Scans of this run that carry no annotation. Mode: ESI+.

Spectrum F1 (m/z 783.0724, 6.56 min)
(783.0781 | 191)
(761.5942 | 81)
(724.5004 | 75)
(723.4933 | 1000)
(600.5046 | 122)
(599.5036 | 776)
(578.5339 | 47)
(577.5229 | 277)
(184.0726 | 65)
(146.9820 | 142)

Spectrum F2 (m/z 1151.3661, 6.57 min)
(1151.3744 | 321)
(783.5687 | 77)
(782.5612 | 1000)
(760.6205 | 186)
(760.5830 | 691)
(723.5012 | 74)
(599.4982 | 118)
(309.2826 | 42)
(184.0728 | 74)

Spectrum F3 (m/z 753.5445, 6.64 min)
(753.5533 | 1000)
(612.5369 | 125)
(610.5217 | 25)
(392.2752 | 36)
(391.2805 | 42)
(390.2878 | 32)
(390.2754 | 26)
(363.2804 | 80)
(362.2782 | 101)
(361.2759 | 42)

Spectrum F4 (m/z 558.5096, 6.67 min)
(558.5157 | 1000)
(541.4914 | 35)
(523.4750 | 104)
(383.3169 | 89)

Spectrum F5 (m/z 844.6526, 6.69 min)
(844.6534 | 215)
(786.6016 | 1000)
(184.0736 | 125)

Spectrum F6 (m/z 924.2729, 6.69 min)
(924.2726 | 1000)
(889.2491 | 146)
(889.2063 | 53)
(445.1253 | 162)
(429.0931 | 138)
(371.0995 | 173)
(355.0728 | 211)
(297.0784 | 41)
(281.0550 | 96)
(267.0006 | 68)

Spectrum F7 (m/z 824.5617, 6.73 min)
(824.5593 | 1000)
(788.4571 | 11)
(765.4840 | 127)
(764.4832 | 81)
(641.4937 | 17)
(619.5204 | 11)
(601.5364 | 10)
(547.4916 | 12)
(493.3937 | 26)
(184.0747 | 19)

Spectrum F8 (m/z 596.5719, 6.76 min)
(596.5724 | 1000)
(561.4745 | 106)
(519.4402 | 303)
(463.3811 | 46)
(379.2862 | 78)
(353.2693 | 325)
(338.2747 | 33)
(325.2379 | 537)
(299.2236 | 42)
(59.0642 | 221)

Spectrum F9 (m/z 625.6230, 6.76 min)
(625.6296 | 147)
(608.3970 | 1000)
(552.3346 | 301)
(551.3281 | 47)
(520.5145 | 63)
(496.2702 | 237)
(495.2766 | 70)
(440.2113 | 51)
(439.2089 | 53)
(88.1139 | 98)

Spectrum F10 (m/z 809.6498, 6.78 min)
(809.6483 | 1000)
(791.6477 | 15)
(774.6281 | 22)
(750.5123 | 203)
(749.5101 | 15)
(626.5192 | 146)
(625.5121 | 31)
(604.5366 | 34)
(184.0731 | 321)
(146.9802 | 17)

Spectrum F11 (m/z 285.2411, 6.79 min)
(285.2437 | 1000)
(211.2106 | 66)
(201.1312 | 32)
(181.0124 | 153)
(142.0854 | 54)
(109.1040 | 47)
(95.0917 | 44)
(95.0837 | 22)
(85.1104 | 31)
(69.0725 | 19)

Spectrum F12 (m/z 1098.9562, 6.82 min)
(1098.9574 | 407)
(1081.7473 | 1000)
(1063.7369 | 481)
(901.6773 | 130)
(577.5709 | 330)
(576.5792 | 212)
(561.4456 | 241)
(560.5044 | 791)
(559.5143 | 163)
(558.5653 | 114)

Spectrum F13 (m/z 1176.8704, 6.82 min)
(1176.8738 | 1000)
(638.4827 | 396)
(638.3402 | 28)
(637.4764 | 399)
(621.3181 | 75)
(562.4601 | 17)
(561.4506 | 31)
(309.2793 | 88)

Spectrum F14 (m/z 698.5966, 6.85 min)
(698.5939 | 770)
(681.5650 | 376)
(663.5568 | 264)
(593.4990 | 71)
(575.5082 | 675)
(547.4672 | 323)
(409.3331 | 1000)
(407.3168 | 525)
(383.3163 | 393)
(381.3015 | 176)

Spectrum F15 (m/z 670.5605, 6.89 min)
(670.5588 | 791)
(635.5502 | 96)
(635.5178 | 127)
(588.4662 | 1000)
(565.4838 | 508)
(537.4649 | 83)
(479.4222 | 83)
(397.2960 | 400)
(383.3153 | 280)
(355.2833 | 132)

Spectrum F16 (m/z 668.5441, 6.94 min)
(668.5500 | 1000)
(633.5204 | 55)
(623.3207 | 82)
(549.4868 | 68)
(547.4707 | 419)
(521.4683 | 122)
(521.4420 | 83)
(451.3437 | 69)
(445.3242 | 153)
(379.2915 | 68)

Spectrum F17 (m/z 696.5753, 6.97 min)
(696.5761 | 1000)
(679.5475 | 250)
(591.4996 | 528)
(581.5410 | 491)
(563.4891 | 112)
(563.4597 | 135)
(423.3086 | 344)
(409.3201 | 159)
(397.2963 | 170)
(383.3127 | 259)

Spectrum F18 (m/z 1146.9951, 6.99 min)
(1147.0109 | 158)
(784.6019 | 49)
(763.6237 | 66)
(762.5916 | 86)
(582.5129 | 820)
(565.4825 | 98)
(547.4744 | 1000)
(337.2750 | 95)
(311.2594 | 50)
(285.2455 | 87)

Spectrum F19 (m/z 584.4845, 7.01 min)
(549.4785 | 1000)
(548.4714 | 81)
(479.4089 | 181)
(409.3290 | 174)
(339.2827 | 80)
(338.2756 | 88)
(287.2487 | 71)
(286.2491 | 81)
(285.2385 | 50)
(285.2057 | 86)

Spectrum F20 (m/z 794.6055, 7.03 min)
(794.6007 | 1000)
(777.6109 | 22)
(759.6062 | 10)
(735.5295 | 33)
(699.2837 | 12)
(653.5529 | 202)
(521.3826 | 11)
(309.2801 | 9)
(184.0743 | 117)

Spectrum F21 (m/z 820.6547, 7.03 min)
(803.6390 | 57)
(762.6025 | 1000)
(679.5666 | 222)
(635.5911 | 119)
(184.0731 | 352)

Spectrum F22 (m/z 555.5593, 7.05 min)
(537.5351 | 1000)
(535.5245 | 86)
(519.5223 | 100)
(284.2863 | 46)
(283.2838 | 53)
(267.2796 | 97)
(266.2748 | 248)
(265.2719 | 359)
(264.2680 | 175)

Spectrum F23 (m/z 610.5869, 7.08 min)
(610.5947 | 67)
(593.5075 | 202)
(575.4956 | 1000)
(339.2797 | 176)
(338.2781 | 182)
(337.2723 | 111)
(313.2652 | 130)
(312.2622 | 178)
(311.2598 | 93)

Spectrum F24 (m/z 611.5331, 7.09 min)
(611.5392 | 669)
(594.5071 | 230)
(576.4951 | 1000)
(575.4995 | 89)
(339.2824 | 152)
(338.2766 | 137)
(337.2693 | 112)
(314.2749 | 89)
(313.2652 | 138)
(312.2617 | 104)

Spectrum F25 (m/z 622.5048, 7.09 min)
(622.5012 | 1000)
(605.4766 | 184)
(517.4304 | 362)
(510.1921 | 73)
(409.3294 | 79)
(407.3148 | 96)
(405.3057 | 202)
(327.2544 | 186)
(325.2423 | 78)
(261.2251 | 85)

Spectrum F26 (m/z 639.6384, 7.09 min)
(639.6419 | 317)
(622.3146 | 1000)
(566.2506 | 167)
(565.2548 | 45)
(534.5338 | 73)
(510.1890 | 180)
(509.1859 | 45)
(88.1150 | 114)

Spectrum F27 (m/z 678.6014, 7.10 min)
(661.5074 | 286)
(661.4315 | 1000)
(643.5157 | 188)
(580.5418 | 714)
(88.1151 | 889)

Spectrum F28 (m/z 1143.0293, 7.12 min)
(552.5374 | 566)
(534.5269 | 1000)
(516.5119 | 146)
(264.2653 | 60)

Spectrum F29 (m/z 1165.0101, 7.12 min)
(1165.0044 | 679)
(613.4771 | 888)
(574.5162 | 1000)

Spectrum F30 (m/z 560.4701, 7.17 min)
(560.4728 | 1000)
(525.4781 | 723)
(524.4531 | 63)
(315.2842 | 184)
(315.2689 | 73)
(314.2777 | 142)
(313.2731 | 155)
(287.2559 | 85)
(286.2510 | 253)
(285.2392 | 155)

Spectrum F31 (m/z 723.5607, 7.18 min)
(723.5615 | 915)
(582.5432 | 1000)
(581.5462 | 216)
(580.5396 | 253)

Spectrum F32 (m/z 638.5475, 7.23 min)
(638.5524 | 143)
(621.5165 | 73)
(621.3102 | 1000)
(603.5167 | 146)
(565.2485 | 161)
(509.1854 | 236)
(453.1228 | 51)
(340.2873 | 41)

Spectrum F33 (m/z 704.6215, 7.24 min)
(704.6246 | 895)
(605.3351 | 299)
(605.3030 | 75)
(563.5406 | 379)
(365.2677 | 58)
(332.1452 | 55)
(185.0814 | 41)
(184.0705 | 465)
(88.1140 | 1000)
(88.0750 | 93)

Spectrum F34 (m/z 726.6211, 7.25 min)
(726.6129 | 1000)
(709.5906 | 314)
(691.5874 | 424)
(603.5309 | 296)
(575.5022 | 811)
(549.4861 | 282)
(437.3635 | 841)
(435.3426 | 289)
(411.3470 | 332)
(409.3376 | 268)

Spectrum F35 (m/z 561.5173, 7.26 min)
(544.4963 | 60)
(526.4823 | 1000)
(316.2853 | 169)
(315.2802 | 207)
(314.2788 | 194)
(313.2742 | 65)
(288.2505 | 108)
(287.2507 | 242)
(286.2458 | 178)
(285.2438 | 88)

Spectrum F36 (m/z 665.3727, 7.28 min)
(623.3221 | 1000)
(605.3153 | 677)
(567.2794 | 290)
(567.2562 | 237)
(549.2682 | 147)
(361.0933 | 223)
(297.1283 | 176)
(295.2010 | 202)
(271.2094 | 168)
(259.0648 | 227)

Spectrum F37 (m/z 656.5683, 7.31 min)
(621.5519 | 239)
(621.4125 | 424)
(603.5323 | 396)
(591.3771 | 927)
(579.3366 | 243)
(549.4963 | 374)
(523.4789 | 1000)
(411.3051 | 302)
(309.0487 | 309)
(281.0192 | 276)

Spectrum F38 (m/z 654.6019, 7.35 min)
(654.5985 | 1000)
(637.3132 | 118)
(637.2923 | 31)
(619.5238 | 63)
(88.1141 | 730)
(88.0784 | 94)

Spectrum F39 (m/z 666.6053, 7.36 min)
(666.6018 | 1000)
(621.3141 | 29)
(606.4563 | 214)
(350.2100 | 48)
(321.2015 | 42)
(295.1972 | 32)
(294.1831 | 49)
(293.1805 | 86)
(100.1138 | 498)
(83.0871 | 31)

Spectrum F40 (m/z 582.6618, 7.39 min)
(565.5043 | 94)
(565.4846 | 130)
(549.5011 | 181)
(547.4771 | 1000)
(337.2733 | 417)
(313.2747 | 86)
(311.2631 | 349)
(285.2433 | 225)
(283.2255 | 108)
(165.0890 | 77)

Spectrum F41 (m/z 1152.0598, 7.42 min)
(1134.7874 | 450)
(1116.7765 | 251)
(630.6191 | 177)
(585.5290 | 582)
(584.5257 | 612)
(567.4948 | 97)
(550.4919 | 1000)
(549.4875 | 982)
(313.2751 | 138)
(311.2581 | 127)

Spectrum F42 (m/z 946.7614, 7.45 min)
(946.7659 | 1000)
(929.7501 | 83)
(928.7203 | 126)
(911.7319 | 481)
(893.7260 | 128)
(631.4962 | 213)
(629.4774 | 339)
(617.5145 | 172)
(615.4954 | 117)
(601.5217 | 135)

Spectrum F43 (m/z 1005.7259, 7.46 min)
(1005.7264 | 1000)
(709.5750 | 29)
(615.4961 | 537)
(413.2701 | 170)
(309.2827 | 97)
(227.2039 | 38)

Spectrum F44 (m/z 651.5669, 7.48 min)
(634.5123 | 289)
(574.4915 | 939)
(546.4587 | 257)
(408.3190 | 154)
(407.3163 | 113)
(380.2884 | 1000)
(379.2851 | 773)
(354.2745 | 777)
(353.2688 | 700)
(59.0641 | 302)

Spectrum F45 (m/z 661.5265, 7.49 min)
(644.5333 | 1000)
(626.5241 | 484)
(388.2937 | 438)
(387.2881 | 304)
(362.2791 | 59)
(361.2722 | 62)
(340.2937 | 319)
(339.2910 | 274)
(314.2775 | 537)
(313.2740 | 605)

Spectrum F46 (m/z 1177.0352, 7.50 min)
(610.5455 | 1000)
(593.5110 | 144)
(584.5239 | 198)
(575.5067 | 667)
(567.5057 | 65)
(549.4903 | 382)
(339.2979 | 53)
(337.2758 | 228)
(313.2773 | 324)
(311.2597 | 73)

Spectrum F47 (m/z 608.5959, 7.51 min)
(573.4945 | 281)
(552.3339 | 974)
(520.5093 | 422)
(496.2700 | 1000)
(495.2620 | 284)
(440.2074 | 361)
(439.2024 | 167)
(370.3346 | 190)
(337.2721 | 187)
(311.2570 | 172)

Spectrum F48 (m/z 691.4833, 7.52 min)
(691.4935 | 1000)
(631.5121 | 38)
(631.4611 | 471)
(631.4383 | 94)
(576.4979 | 82)
(375.2140 | 234)
(319.1953 | 484)
(295.1958 | 92)

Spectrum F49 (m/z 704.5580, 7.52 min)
(563.5422 | 665)
(392.2986 | 598)
(313.2689 | 1000)
(307.3001 | 89)
(184.0746 | 173)

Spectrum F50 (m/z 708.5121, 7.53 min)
(708.5164 | 1000)
(667.2335 | 62)
(663.4536 | 724)
(607.3879 | 398)
(575.5023 | 213)
(551.3296 | 268)
(495.2652 | 310)
(439.2054 | 54)
(435.3086 | 99)
(411.3110 | 83)

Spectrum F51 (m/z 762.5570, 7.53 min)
(762.5513 | 1000)
(745.5803 | 119)
(663.4409 | 123)
(577.5187 | 530)
(573.4859 | 331)
(571.4678 | 554)
(491.3729 | 221)
(465.3645 | 184)
(311.2588 | 110)
(184.0711 | 166)

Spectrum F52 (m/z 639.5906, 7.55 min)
(622.5405 | 310)
(604.5303 | 1000)
(603.5275 | 53)
(602.5242 | 60)
(342.3002 | 156)
(341.2979 | 299)
(340.2914 | 380)
(339.2833 | 376)
(338.2786 | 230)
(337.2747 | 89)

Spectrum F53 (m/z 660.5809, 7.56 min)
(643.5292 | 706)
(625.5189 | 737)
(387.2884 | 174)
(361.2737 | 170)
(339.2901 | 1000)
(313.2729 | 317)
(287.2371 | 162)
(269.2274 | 106)
(203.1798 | 74)

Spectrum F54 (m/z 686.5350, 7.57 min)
(669.5430 | 1000)
(651.5338 | 521)
(525.3993 | 81)
(495.4380 | 145)
(463.3807 | 189)
(389.3068 | 185)
(387.2892 | 437)
(339.2891 | 622)
(337.2735 | 218)
(313.2513 | 134)

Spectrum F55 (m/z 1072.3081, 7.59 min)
(1072.3060 | 1000)
(1037.2727 | 95)
(519.1473 | 26)
(503.1098 | 47)
(445.1199 | 115)
(429.0888 | 137)
(371.1021 | 164)
(355.0707 | 203)
(341.0167 | 56)
(281.0528 | 44)

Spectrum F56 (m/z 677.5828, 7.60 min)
(660.5236 | 358)
(641.5079 | 74)
(600.5044 | 515)
(579.5317 | 240)
(490.3918 | 94)
(381.2891 | 82)
(380.2880 | 1000)
(379.2856 | 712)
(263.2381 | 103)
(59.0639 | 611)

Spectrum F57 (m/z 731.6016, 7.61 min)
(713.5639 | 72)
(590.5580 | 446)
(463.3023 | 60)
(393.2961 | 470)
(392.2924 | 486)
(367.3206 | 50)
(340.2933 | 982)
(339.2900 | 1000)
(308.3069 | 57)
(294.3147 | 50)

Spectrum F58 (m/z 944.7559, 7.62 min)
(944.7467 | 1000)
(927.7255 | 153)
(909.7198 | 361)
(891.7094 | 43)
(645.4748 | 236)
(631.4932 | 159)
(629.4753 | 34)
(627.4620 | 32)
(617.5156 | 160)
(293.2115 | 48)

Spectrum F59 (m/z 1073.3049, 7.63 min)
(1073.3082 | 1000)
(1038.2709 | 163)
(503.1019 | 47)
(446.1160 | 51)
(372.1015 | 58)
(371.1004 | 99)
(356.0694 | 63)
(355.0748 | 137)
(341.0226 | 57)
(281.0511 | 80)

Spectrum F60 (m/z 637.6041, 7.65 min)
(620.5357 | 177)
(602.5234 | 1000)
(340.2952 | 220)
(339.2916 | 198)
(338.2798 | 194)
(337.2761 | 178)

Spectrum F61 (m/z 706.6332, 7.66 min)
(646.4931 | 80)
(184.0744 | 46)
(100.1115 | 63)
(88.1136 | 1000)

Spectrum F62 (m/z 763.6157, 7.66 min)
(763.6238 | 1000)
(681.5088 | 52)
(602.5248 | 77)
(578.5186 | 77)
(574.4912 | 154)
(492.3778 | 116)
(491.3706 | 71)
(490.3513 | 34)
(466.3533 | 71)
(465.3598 | 85)

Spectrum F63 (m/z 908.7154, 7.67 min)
(908.7208 | 1000)
(891.6971 | 37)
(857.6988 | 48)
(855.6775 | 40)
(839.6581 | 36)
(797.6583 | 42)
(601.4368 | 37)
(549.4866 | 228)
(547.4636 | 32)
(291.2017 | 30)

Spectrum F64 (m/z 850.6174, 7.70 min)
(850.6234 | 1000)
(833.6564 | 171)
(815.6883 | 225)
(791.6215 | 333)
(615.4975 | 196)
(577.5180 | 118)
(559.4318 | 233)
(551.5001 | 243)
(535.4301 | 182)
(309.2810 | 239)

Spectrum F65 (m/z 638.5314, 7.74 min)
(621.5372 | 164)
(621.3135 | 128)
(603.5259 | 1000)
(602.5229 | 71)
(533.4537 | 116)
(379.2861 | 71)
(341.2783 | 173)
(340.2941 | 121)
(339.2862 | 103)
(338.2800 | 84)

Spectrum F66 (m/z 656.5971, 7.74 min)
(656.5929 | 1000)
(639.4225 | 132)
(621.4160 | 77)
(591.3752 | 415)
(579.3578 | 56)
(549.2866 | 62)
(309.0456 | 297)
(281.0176 | 59)
(88.1133 | 367)
(74.0979 | 85)

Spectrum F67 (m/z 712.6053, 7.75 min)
(712.5987 | 1000)
(695.5656 | 128)
(677.5778 | 46)
(523.4694 | 185)
(521.4593 | 237)
(467.3694 | 162)
(439.3395 | 186)
(413.3015 | 57)
(339.2868 | 118)
(313.2711 | 50)

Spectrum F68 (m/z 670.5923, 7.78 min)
(551.5052 | 1000)
(523.4775 | 198)
(397.2997 | 623)
(387.2766 | 74)
(102.0924 | 55)
(88.1146 | 94)

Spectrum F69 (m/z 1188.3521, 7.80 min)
(1188.3480 | 203)
(619.5217 | 513)
(618.5156 | 1000)
(617.5137 | 488)
(593.5029 | 147)
(592.5015 | 287)
(591.4972 | 163)

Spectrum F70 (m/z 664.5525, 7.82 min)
(647.5542 | 1000)
(629.5405 | 866)
(559.4719 | 257)
(391.3140 | 222)
(390.3109 | 296)
(369.3029 | 168)
(367.2848 | 204)
(315.2763 | 254)
(314.2775 | 390)
(313.2756 | 254)

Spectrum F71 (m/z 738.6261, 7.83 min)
(738.6182 | 1000)
(721.6005 | 42)
(577.5215 | 36)
(575.5012 | 48)
(549.4860 | 281)
(547.4695 | 322)
(493.3905 | 208)
(467.3757 | 129)
(465.3589 | 230)
(439.3434 | 186)

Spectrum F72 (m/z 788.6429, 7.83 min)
(788.6351 | 1000)
(771.6083 | 144)
(603.5334 | 401)
(599.5099 | 72)
(549.4877 | 98)
(525.3986 | 55)
(493.3893 | 79)
(491.3734 | 170)
(489.3531 | 136)
(184.0732 | 75)

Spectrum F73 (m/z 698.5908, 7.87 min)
(698.5930 | 1000)
(579.5215 | 187)
(578.5266 | 51)
(577.5174 | 925)
(551.5003 | 194)
(425.3229 | 233)
(381.3015 | 180)
(339.2857 | 56)
(313.2738 | 57)

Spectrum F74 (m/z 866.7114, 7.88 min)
(866.7067 | 1000)
(831.6794 | 66)
(815.6759 | 73)
(691.5520 | 111)
(615.4937 | 52)
(587.4852 | 41)
(561.4471 | 38)
(559.4321 | 38)
(533.4180 | 37)
(521.4630 | 132)

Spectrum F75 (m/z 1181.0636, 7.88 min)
(1181.0677 | 193)
(612.5579 | 1000)
(595.5294 | 116)
(586.5422 | 230)
(577.5207 | 793)
(569.5183 | 53)
(551.5031 | 675)
(339.2918 | 239)
(313.2755 | 261)

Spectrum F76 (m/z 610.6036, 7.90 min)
(577.5110 | 68)
(575.5046 | 1000)
(339.2902 | 143)
(337.2730 | 396)
(313.2769 | 390)
(311.2566 | 87)
(263.2344 | 49)

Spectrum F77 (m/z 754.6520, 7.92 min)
(754.6454 | 1000)
(737.6243 | 134)
(719.6154 | 237)
(577.5209 | 319)
(551.4930 | 103)
(549.4866 | 180)
(481.3919 | 159)
(467.4107 | 97)
(465.3917 | 264)
(455.3723 | 155)

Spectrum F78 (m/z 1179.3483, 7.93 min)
(1179.3483 | 1000)
(1175.5403 | 15)
(603.5372 | 40)
(584.5952 | 32)
(584.5364 | 29)
(577.5136 | 21)
(566.5077 | 16)
(310.2840 | 21)
(309.2784 | 143)
(133.0821 | 15)

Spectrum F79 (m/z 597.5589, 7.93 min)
(597.5536 | 313)
(580.5406 | 476)
(579.5285 | 950)
(562.5253 | 1000)
(340.2873 | 229)
(339.2788 | 382)
(338.2787 | 228)
(314.2776 | 129)
(312.2635 | 324)
(311.2591 | 310)

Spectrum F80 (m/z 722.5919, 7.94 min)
(722.5973 | 1000)
(705.5688 | 31)
(603.5350 | 279)
(575.5015 | 435)
(519.4425 | 77)
(449.3346 | 71)
(425.3253 | 35)
(423.3106 | 166)
(339.2925 | 29)
(88.1135 | 141)

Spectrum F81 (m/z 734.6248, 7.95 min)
(734.6257 | 1000)
(717.5673 | 25)
(674.4705 | 172)
(674.4542 | 38)
(549.4816 | 51)
(392.1976 | 60)
(356.9826 | 57)
(336.1863 | 116)
(184.0729 | 43)
(100.1133 | 137)

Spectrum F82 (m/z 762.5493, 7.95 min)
(762.5427 | 234)
(756.8811 | 62)
(745.5842 | 88)
(577.5247 | 344)
(573.4862 | 1000)
(491.3728 | 239)
(489.3680 | 146)
(465.3573 | 171)
(463.3420 | 326)
(309.2807 | 96)

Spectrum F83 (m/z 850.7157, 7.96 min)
(850.7064 | 1000)
(815.6813 | 224)
(615.5016 | 67)
(577.5184 | 113)
(575.5059 | 319)
(561.4527 | 65)
(559.4336 | 170)
(535.4331 | 84)
(533.4171 | 81)
(521.4586 | 163)

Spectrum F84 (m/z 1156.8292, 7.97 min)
(1156.8304 | 1000)
(1139.8356 | 63)
(653.6680 | 14)
(579.5941 | 92)
(578.5936 | 132)
(560.5692 | 18)
(441.3794 | 16)
(353.3086 | 28)
(309.2801 | 214)
(266.2864 | 38)

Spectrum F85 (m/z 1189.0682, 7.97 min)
(612.5600 | 569)
(605.4911 | 87)
(603.5201 | 43)
(595.5278 | 140)
(594.5497 | 215)
(577.5188 | 1000)
(519.4722 | 60)
(339.2853 | 146)
(337.2787 | 326)
(313.2737 | 109)

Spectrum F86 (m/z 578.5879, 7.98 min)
(578.5839 | 1000)
(560.5779 | 434)
(312.3266 | 168)
(284.2960 | 68)
(266.2851 | 455)

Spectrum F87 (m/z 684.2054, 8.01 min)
(684.2028 | 1000)
(429.0920 | 236)
(400.9786 | 17)
(381.3008 | 18)
(355.0712 | 98)
(341.0202 | 234)
(295.1018 | 20)
(281.0501 | 43)
(221.0852 | 66)
(207.0345 | 27)

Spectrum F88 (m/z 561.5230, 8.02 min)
(561.5234 | 1000)
(321.2759 | 13)
(266.2834 | 6)
(151.1158 | 13)
(71.0890 | 18)
(57.0716 | 5)
(57.0396 | 5)

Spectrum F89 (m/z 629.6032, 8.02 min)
(629.6025 | 1000)
(611.5973 | 107)
(611.5615 | 48)
(594.5433 | 84)
(387.2924 | 56)
(329.2974 | 43)
(313.2519 | 53)
(264.2682 | 57)
(263.2573 | 206)
(262.2533 | 259)

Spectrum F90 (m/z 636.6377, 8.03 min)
(636.6389 | 435)
(619.5378 | 233)
(618.6018 | 52)
(601.5199 | 1000)
(341.3102 | 47)
(339.2914 | 529)
(337.2754 | 422)
(59.0646 | 72)

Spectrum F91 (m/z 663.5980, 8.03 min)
(646.5496 | 885)
(628.5381 | 929)
(362.2773 | 177)
(361.2739 | 167)
(342.3099 | 1000)
(341.3066 | 895)
(288.2422 | 155)
(287.2365 | 158)
(270.2304 | 90)
(269.2280 | 94)

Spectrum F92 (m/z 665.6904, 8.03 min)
(648.5657 | 279)
(630.5545 | 1000)
(368.3264 | 211)
(367.3225 | 166)
(366.3109 | 167)
(365.3063 | 137)
(340.2947 | 161)
(339.2907 | 164)
(338.2790 | 176)
(337.2754 | 174)

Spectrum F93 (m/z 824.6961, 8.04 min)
(824.6904 | 1000)
(807.6478 | 163)
(789.6597 | 377)
(575.5044 | 436)
(551.4264 | 105)
(549.4889 | 187)
(533.4194 | 100)
(495.4405 | 109)
(491.3750 | 792)
(467.3726 | 496)

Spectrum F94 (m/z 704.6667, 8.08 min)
(687.5546 | 274)
(599.5033 | 565)
(571.4705 | 59)
(517.4280 | 95)
(489.3943 | 78)
(433.3320 | 42)
(409.3332 | 126)
(407.3161 | 1000)
(263.2377 | 51)

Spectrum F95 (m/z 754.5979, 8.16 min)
(737.6256 | 78)
(549.4855 | 1000)
(537.4532 | 57)
(521.4580 | 48)
(481.3809 | 112)
(465.3936 | 46)
(463.3787 | 67)
(313.2699 | 52)
(311.2584 | 47)

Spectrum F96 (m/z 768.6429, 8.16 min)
(751.6423 | 183)
(733.6364 | 394)
(579.5217 | 183)
(577.5103 | 1000)
(576.5028 | 444)
(575.5018 | 432)
(549.4855 | 475)
(495.4013 | 436)
(495.3660 | 253)
(494.3903 | 196)

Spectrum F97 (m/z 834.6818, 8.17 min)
(834.6829 | 1000)
(817.6745 | 92)
(799.6702 | 366)
(603.5302 | 58)
(577.5195 | 124)
(573.4843 | 69)
(561.4163 | 220)
(545.4542 | 55)
(535.3996 | 239)
(519.4412 | 100)

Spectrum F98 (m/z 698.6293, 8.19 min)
(698.6249 | 1000)
(551.5020 | 246)
(523.4766 | 23)
(495.4429 | 37)
(467.4135 | 66)
(439.3780 | 23)
(425.3268 | 52)
(310.2805 | 41)
(309.2803 | 26)
(88.1139 | 453)

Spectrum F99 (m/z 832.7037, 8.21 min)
(832.6913 | 1000)
(797.6662 | 719)
(601.5215 | 95)
(597.4888 | 83)
(561.4509 | 70)
(545.4581 | 79)
(535.4127 | 173)
(533.3835 | 118)
(519.4420 | 165)
(517.4279 | 73)

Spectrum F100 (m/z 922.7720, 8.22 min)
(922.7640 | 1000)
(905.7382 | 68)
(887.7264 | 220)
(869.7249 | 105)
(649.5001 | 39)
(631.4928 | 109)
(605.4835 | 41)
(577.5198 | 151)
(575.5067 | 36)
(493.3875 | 61)

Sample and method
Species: Homo sapiens
Treatment: vehicle control (untreated)
Material: white adipose tissue
Method: positive ion mode
Study: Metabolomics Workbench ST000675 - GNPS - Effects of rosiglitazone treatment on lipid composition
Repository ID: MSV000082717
